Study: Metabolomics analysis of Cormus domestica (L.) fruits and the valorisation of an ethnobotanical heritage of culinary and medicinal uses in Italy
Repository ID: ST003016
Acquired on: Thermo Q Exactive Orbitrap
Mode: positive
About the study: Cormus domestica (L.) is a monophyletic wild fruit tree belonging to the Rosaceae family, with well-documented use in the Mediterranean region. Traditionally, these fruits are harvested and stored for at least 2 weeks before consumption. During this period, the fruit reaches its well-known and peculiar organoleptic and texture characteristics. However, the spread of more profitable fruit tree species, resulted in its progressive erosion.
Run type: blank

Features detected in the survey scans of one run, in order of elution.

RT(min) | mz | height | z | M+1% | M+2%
10.95 | 169.0829 | 3.5e5 | - | - | -
10.95 | 149.9718 | 3.1e5 | - | - | -
10.95 | 88.9524 | 3.0e5 | - | - | -
10.95 | 409.2554 | 3.0e5 | - | - | -
10.95 | 162.9914 | 9.6e5 | - | - | -
10.95 | 197.1143 | 4.4e5 | - | - | -
10.95 | 255.1200 | 3.6e5 | - | - | -
10.95 | 295.1515 | 3.0e5 | - | - | -
10.95 | 211.1299 | 2.7e5 | - | - | -
10.96 | 135.0025 | 4.3e5 | - | - | -
10.96 | 259.0938 | 3.6e5 | - | - | -
10.96 | 553.4583 | 3.0e5 | - | - | -
10.96 | 230.9661 | 2.9e5 | - | - | -
10.96 | 289.1773 | 2.9e5 | - | - | -
10.96 | 298.1995 | 2.8e5 | - | - | -
10.96 | 106.0403 | 2.8e5 | - | - | -
10.96 | 436.3780 | 8.7e5 | 1 | 29 | -
10.96 | 520.5810 | 5.7e5 | - | - | -
10.96 | 409.3502 | 3.6e5 | - | - | -
10.97 | 429.2761 | 1.6e6 | - | - | -
10.97 | 327.2204 | 1.5e6 | - | - | -
10.97 | 625.5872 | 1.3e6 | 1 | 42 | -
10.97 | 341.2001 | 6.7e5 | - | - | -
10.97 | 363.1817 | 4.9e5 | - | - | -
10.97 | 383.2135 | 4.1e5 | - | - | -
10.97 | 332.2707 | 3.8e5 | - | - | -
10.97 | 142.0837 | 3.2e5 | - | - | -
10.97 | 508.5810 | 1.7e6 | 1 | 41 | -
10.97 | 350.3027 | 4.8e5 | - | - | -
10.97 | 373.2263 | 2.8e5 | - | - | -
10.97 | 172.0941 | 2.8e5 | - | - | -
10.98 | 481.3492 | 4.3e5 | - | - | -
10.98 | 285.1671 | 3.4e5 | - | - | -
10.98 | 157.0468 | 4.5e5 | - | - | -
10.98 | 389.3028 | 3.6e5 | - | - | -
10.99 | 408.3468 | 1.3e6 | - | - | -
10.99 | 430.2795 | 5.6e5 | - | - | -
10.99 | 249.1571 | 5.2e5 | - | - | -
10.99 | 420.3464 | 3.9e5 | - | - | -
10.99 | 191.0314 | 3.8e5 | - | - | -
10.99 | 521.3806 | 3.5e5 | - | - | -
10.99 | 391.3183 | 3.5e5 | - | - | -
10.99 | 279.1949 | 3.1e5 | - | - | -
10.99 | 88.9523 | 3.0e5 | - | - | -
10.99 | 241.1044 | 2.9e5 | - | - | -
10.99 | 199.1690 | 2.7e5 | - | - | -
10.99 | 284.2946 | 1.9e6 | - | - | -
10.99 | 107.0490 | 5.6e5 | - | - | -
10.99 | 310.3102 | 4.7e5 | - | - | -
10.99 | 324.2164 | 3.6e5 | - | - | -
10.99 | 433.2920 | 3.2e5 | - | - | -
11.00 | 306.2765 | 2.4e6 | 1 | 24 | -
11.00 | 332.2922 | 5.5e5 | - | - | -
11.00 | 245.0505 | 2.6e5 | - | - | -
11.00 | 383.1841 | 2.6e5 | - | - | -
11.01 | 149.0071 | 6.0e5 | - | - | -
11.01 | 546.4876 | 5.6e5 | - | - | -
11.01 | 424.3029 | 9.4e5 | - | - | -
11.01 | 640.5866 | 7.4e5 | 1 | 45 | -
11.01 | 906.7591 | 4.9e5 | - | - | -
11.01 | 411.2867 | 3.7e5 | - | - | -
11.01 | 568.4695 | 3.6e5 | - | - | -
11.01 | 169.0465 | 3.4e5 | - | - | -
11.01 | 449.3595 | 3.2e5 | - | - | -
11.01 | 186.1178 | 2.8e5 | - | - | -
11.02 | 381.2973 | 1.3e6 | - | - | -
11.02 | 362.2395 | 3.1e5 | - | - | -
11.02 | 107.0371 | 2.9e5 | - | - | -
11.02 | 353.2361 | 2.1e6 | - | - | -
11.02 | 367.2154 | 1.4e6 | - | - | -
11.02 | 321.2100 | 1.1e6 | - | - | -
11.02 | 389.1970 | 9.3e5 | - | - | -
11.02 | 395.2143 | 9.1e5 | - | - | -
11.02 | 345.1764 | 7.8e5 | - | - | -
11.02 | 377.2021 | 7.5e5 | - | - | -
11.02 | 327.2269 | 7.4e5 | - | - | -
11.02 | 369.2850 | 5.5e5 | - | - | -
11.02 | 337.2588 | 4.9e5 | - | - | -
11.02 | 176.9881 | 3.1e5 | - | - | -
11.02 | 389.3970 | 3.0e5 | - | - | -
11.02 | 113.1072 | 2.9e5 | - | - | -
11.03 | 379.1996 | 3.4e5 | - | - | -
11.03 | 170.9574 | 3.3e5 | - | - | -
11.03 | 269.2474 | 2.9e5 | - | - | -
11.03 | 128.9887 | 2.9e5 | - | - | -
11.03 | 422.3262 | 2.1e6 | 1 | 28 | -
11.03 | 819.5162 | 1.5e6 | - | - | -
11.03 | 89.2799 | 1.3e6 | - | - | -
11.03 | 478.3883 | 1.3e6 | 1 | 43 | -
11.03 | 89.2816 | 1.2e6 | - | - | -
11.03 | 466.3519 | 1.0e6 | - | - | -
11.03 | 491.2090 | 9.4e5 | - | - | -
11.03 | 543.2239 | 8.6e5 | - | - | -
11.03 | 520.4357 | 7.1e5 | - | - | -
11.03 | 89.3914 | 7.0e5 | - | - | -
11.03 | 691.4178 | 6.8e5 | - | - | -
11.03 | 89.3931 | 6.0e5 | - | - | -
11.03 | 478.3537 | 4.6e5 | - | - | -
11.04 | 499.2027 | 2.2e6 | 1 | 34 | 59
11.04 | 507.2625 | 2.0e6 | - | - | -
11.04 | 121.0283 | 2.0e6 | - | - | -
11.04 | 549.2406 | 1.6e6 | - | - | -
11.04 | 103.3153 | 1.5e6 | - | - | -
11.04 | 410.2577 | 1.5e6 | - | - | -
11.04 | 113.1322 | 1.3e6 | - | - | -
11.04 | 410.7587 | 1.3e6 | - | - | -
11.04 | 491.2848 | 1.3e6 | 1 | 36 | -
11.04 | 459.2582 | 1.3e6 | - | - | -
11.04 | 71.0856 | 1.1e6 | - | - | -
11.04 | 503.1991 | 9.3e5 | - | - | -
11.04 | 798.5873 | 8.9e5 | 1 | 48 | -
11.04 | 261.1484 | 6.7e5 | - | - | -
11.04 | 593.3290 | 5.9e5 | - | - | -
11.04 | 493.2094 | 5.8e5 | - | - | -
11.04 | 402.2689 | 4.7e5 | - | - | -
11.04 | 97.8198 | 3.5e5 | - | - | -
11.04 | 132.1018 | 2.9e5 | - | - | -
11.04 | 167.0335 | 1.9e6 | - | - | -
11.04 | 176.0228 | 3.3e5 | - | - | -
11.04 | 158.0963 | 3.3e5 | - | - | -
11.04 | 488.3641 | 2.8e5 | - | - | -
11.04 | 165.9877 | 2.7e5 | - | - | -
11.05 | 402.3580 | 2.3e6 | 1 | 28 | -
11.05 | 400.2727 | 1.6e6 | - | - | -
11.05 | 87.0612 | 1.1e6 | - | - | -
11.05 | 87.0629 | 1.0e6 | - | - | -
11.05 | 71.0845 | 8.1e5 | - | - | -
11.05 | 778.6183 | 6.8e5 | - | - | -
11.05 | 87.1727 | 6.0e5 | - | - | -
11.05 | 799.5471 | 5.9e5 | - | - | -
11.05 | 241.1794 | 5.5e5 | - | - | -
11.05 | 87.1744 | 5.3e5 | - | - | -
11.05 | 74.0680 | 4.9e5 | - | - | -
11.05 | 304.9335 | 3.2e5 | - | - | -
11.05 | 129.0546 | 2.5e6 | - | - | -
11.05 | 479.2340 | 1.9e6 | 1 | 21 | 53
11.05 | 147.0648 | 1.6e6 | - | - | -
11.05 | 439.2898 | 1.4e6 | 1 | 29 | -
11.05 | 101.0596 | 1.3e6 | - | - | -
11.05 | 390.2889 | 1.2e6 | - | - | -
11.05 | 273.2059 | 1.2e6 | - | - | -
11.05 | 175.0963 | 1.2e6 | - | - | -
11.05 | 529.2719 | 1.0e6 | - | - | -
11.05 | 444.4046 | 9.3e5 | - | - | -
11.05 | 471.2400 | 8.7e5 | - | - | -
11.05 | 523.2557 | 6.5e5 | - | - | -
11.05 | 471.3166 | 6.4e5 | - | - | -
11.05 | 483.2300 | 6.3e5 | - | - | -
11.05 | 446.3840 | 5.8e5 | - | - | -
11.05 | 168.9473 | 3.5e5 | - | - | -
11.05 | 297.0493 | 2.7e5 | - | - | -
11.06 | 98.3231 | 1.3e6 | - | - | -
11.06 | 84.8425 | 8.2e5 | - | - | -
11.06 | 84.8441 | 7.4e5 | - | - | -
11.06 | 394.3279 | 6.2e5 | - | - | -
11.06 | 331.2088 | 5.2e5 | - | - | -
11.06 | 487.2932 | 4.6e5 | - | - | -
11.06 | 108.9261 | 2.7e5 | - | - | -
11.06 | 174.9827 | 2.7e5 | - | - | -
11.06 | 243.2875 | 2.7e5 | - | - | -
11.06 | 548.6124 | 1.1e6 | 1 | 43 | -
11.06 | 273.1670 | 5.8e5 | - | - | -
11.06 | 671.4484 | 5.6e5 | - | - | -
11.06 | 283.2631 | 4.2e5 | - | - | -
11.06 | 204.9690 | 3.5e5 | - | - | -
11.06 | 201.0063 | 3.2e5 | - | - | -
11.07 | 245.0506 | 2.9e5 | - | - | -
11.07 | 536.6123 | 2.2e6 | 1 | 34 | -
11.07 | 427.3180 | 4.9e5 | - | - | -
11.07 | 443.2675 | 4.9e5 | - | - | -
11.07 | 362.2400 | 2.7e5 | - | - | -
11.08 | 359.3149 | 4.1e5 | - | - | -
11.08 | 107.0371 | 3.3e5 | - | - | -
11.08 | 879.7403 | 3.9e5 | - | - | -
11.08 | 333.0484 | 3.3e5 | - | - | -
11.08 | 202.1799 | 3.0e5 | - | - | -
11.08 | 397.2712 | 2.9e5 | - | - | -
11.08 | 131.0014 | 2.8e5 | - | - | -
11.09 | 124.9722 | 2.8e5 | - | - | -
11.10 | 338.3414 | 1.3e6 | 1 | 27 | -
11.10 | 216.9993 | 2.8e5 | - | - | -
11.11 | 360.3234 | 9.5e5 | - | - | -
11.11 | 481.2833 | 6.8e5 | - | - | -
11.11 | 561.3966 | 2.8e5 | - | - | -
11.11 | 861.5478 | 1.2e6 | 1 | 59 | -
11.11 | 539.2589 | 1.2e6 | - | - | -
11.11 | 841.5791 | 1.1e6 | 1 | 59 | -
11.11 | 668.6180 | 8.8e5 | 1 | 46 | -
11.11 | 508.3629 | 7.5e5 | - | - | -
11.11 | 207.0282 | 5.4e5 | - | - | -
11.11 | 494.3471 | 5.2e5 | - | - | -
11.11 | 407.3127 | 3.2e5 | - | - | -
11.11 | 271.0399 | 3.2e5 | - | - | -
11.12 | 487.2451 | 1.4e6 | 1 | 29 | -
11.12 | 239.0548 | 4.4e5 | - | - | -
11.12 | 338.2838 | 1.3e6 | 1 | 28 | -
11.12 | 295.2629 | 3.7e5 | - | - | -
11.13 | 162.9915 | 1.0e6 | - | - | -
11.13 | 317.2449 | 9.4e5 | - | - | -
11.13 | 241.0679 | 4.5e5 | - | - | -
